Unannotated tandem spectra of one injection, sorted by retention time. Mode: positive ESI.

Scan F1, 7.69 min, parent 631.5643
57.030	34
57.076	12
71.084	32
129.065	26
130.105	13
199.140	22
203.172	16
203.196	12
235.853	12
264.270	100
265.268	96
265.313	14
366.369	15
486.307	11

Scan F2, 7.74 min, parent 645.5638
89.055	37
89.071	33
95.053	47
108.055	30
235.166	29
347.170	100
385.236	31
403.250	26
432.836	35
441.288	80
503.206	46
512.267	32
574.106	26
611.863	85

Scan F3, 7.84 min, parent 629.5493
97.124	5
101.055	14
101.099	4
154.992	5
186.788	4
198.847	3
317.212	4
356.064	4
406.230	4
449.331	4
563.172	4
595.580	5
620.662	3
629.549	100

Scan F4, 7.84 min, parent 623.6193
50.022	11
59.062	100
262.166	27
264.267	95
269.169	12
275.253	12
277.286	11
365.029	13
402.373	14
406.379	10
489.784	13
583.446	20
605.589	55
614.782	10

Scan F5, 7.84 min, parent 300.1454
45.031	12
106.064	100
106.113	8
106.136	5
108.083	6
113.141	7
168.049	16
200.202	3
259.097	4
282.140	25
282.191	6
283.274	3
283.323	4
300.148	33

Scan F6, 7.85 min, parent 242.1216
78.031	30
92.047	21
93.056	46
106.064	100
106.090	12
107.074	14
120.026	61
120.076	12
168.052	40
168.098	8
196.080	10
196.104	11
224.110	11
234.857	8

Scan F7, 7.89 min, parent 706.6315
148.071	4
364.345	20
373.339	4
403.491	4
438.895	5
452.928	6
476.443	25
476.942	4
489.446	4
536.271	4
625.795	4
665.727	6
666.038	27
706.635	100

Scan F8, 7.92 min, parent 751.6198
99.124	3
216.924	10
353.014	4
491.221	8
495.204	4
623.801	4
671.172	7
709.413	8
710.385	28
710.500	3
711.166	10
711.364	6
711.865	3
751.623	100

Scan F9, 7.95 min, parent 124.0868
42.034	100
79.059	35
81.058	28
81.083	10
83.065	42
124.084	50

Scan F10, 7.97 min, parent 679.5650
153.113	5
155.999	4
176.900	11
176.952	5
193.018	4
241.238	4
266.153	7
294.011	4
308.291	9
454.543	4
511.256	5
588.103	4
663.440	14
679.570	100

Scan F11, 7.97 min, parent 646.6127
109.920	6
148.110	3
196.055	4
230.930	4
232.169	3
255.989	4
296.755	3
301.306	4
436.084	3
446.315	5
493.835	3
507.768	4
546.386	3
646.617	100

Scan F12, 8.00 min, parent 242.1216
66.958	3
85.917	3
93.058	24
93.082	3
106.064	100
106.118	6
111.977	3
141.851	17
150.030	10
152.870	3
167.100	10
167.162	3
168.035	6
218.874	3

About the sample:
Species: Canis lupus familiaris
Material: ileum contents (pooled)
Method: LC-QTOF CSH column, positive mode, MS/MS
Project: Metabolomics Workbench ST000328 - GNPS - Primary metabolites at different points along dog gastrointestinal tract (CSH chromatography)
